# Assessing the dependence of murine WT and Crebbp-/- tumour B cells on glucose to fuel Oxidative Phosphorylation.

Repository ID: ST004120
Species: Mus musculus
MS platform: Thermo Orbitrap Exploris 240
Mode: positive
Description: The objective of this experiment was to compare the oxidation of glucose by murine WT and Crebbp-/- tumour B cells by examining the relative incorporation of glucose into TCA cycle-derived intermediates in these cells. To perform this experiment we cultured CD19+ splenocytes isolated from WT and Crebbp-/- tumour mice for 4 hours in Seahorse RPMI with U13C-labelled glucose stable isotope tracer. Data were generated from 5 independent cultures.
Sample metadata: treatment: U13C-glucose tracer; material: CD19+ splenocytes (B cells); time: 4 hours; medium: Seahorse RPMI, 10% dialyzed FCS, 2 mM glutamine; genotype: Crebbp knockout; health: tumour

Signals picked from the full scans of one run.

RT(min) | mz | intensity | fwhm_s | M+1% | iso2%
8.10 | 352.055 | 2.7e5 | 13 | - | -
8.10 | 329.174 | 1.9e5 | 8 | - | -
8.10 | 665.120 | 1.5e5 | 11 | - | -
8.10 | 179.048 | 1.0e5 | 11 | - | -
8.10 | 332.562 | 8.8e4 | 15 | - | -
8.10 | 659.139 | 7.5e4 | 6 | - | -
8.10 | 76.021 | 6.3e4 | 8 | - | -
8.10 | 77.023 | 6.1e4 | 9 | - | -
8.10 | 197.117 | 5.4e4 | 8 | - | -
8.12 | 151.070 | 3.6e5 | 4 | - | -
8.12 | 306.075 | 2.3e5 | 11 | - | -
8.12 | 311.101 | 1.2e5 | 8 | - | -
8.12 | 361.183 | 9.3e4 | 8 | - | -
8.12 | 308.079 | 9.2e4 | 8 | - | -
8.12 | 176.092 | 7.1e4 | 27 | - | -
8.12 | 233.059 | 6.7e4 | 9 | - | -
8.13 | 161.107 | 7.8e5 | 35 | - | -
8.13 | 132.057 | 1.6e5 | 4 | - | -
8.13 | 730.267 | 8.9e4 | 10 | - | -
8.13 | 101.060 | 8.5e4 | 10 | - | -
8.13 | 125.071 | 8.1e4 | 24 | - | -
8.13 | 175.133 | 7.8e4 | 7 | - | -
8.13 | 131.118 | 7.0e4 | 8 | - | -
8.13 | 386.069 | 6.2e4 | 10 | - | -
8.13 | 587.750 | 5.6e4 | 6 | - | -
8.15 | 664.117 | 6.1e5 | 14 | - | -
8.15 | 669.134 | 5.6e5 | 12 | 20 | 15
8.15 | 332.069 | 1.4e5 | 15 | - | -
8.15 | 666.124 | 1.4e5 | 11 | - | -
8.15 | 345.084 | 8.7e4 | 16 | - | -
8.15 | 668.130 | 7.9e4 | 11 | - | -
8.15 | 304.595 | 5.4e4 | 8 | - | -
8.16 | 768.123 | 1.2e5 | 10 | - | -
8.16 | 335.070 | 8.8e4 | 8 | - | -
8.16 | 251.054 | 7.6e4 | 9 | - | -
8.16 | 388.197 | 7.6e4 | 26 | - | -
8.16 | 528.171 | 7.5e4 | 7 | - | -
8.16 | 168.044 | 6.9e4 | 6 | - | -
8.16 | 192.159 | 6.9e4 | 15 | - | -
8.16 | 249.123 | 6.8e4 | 61 | - | -
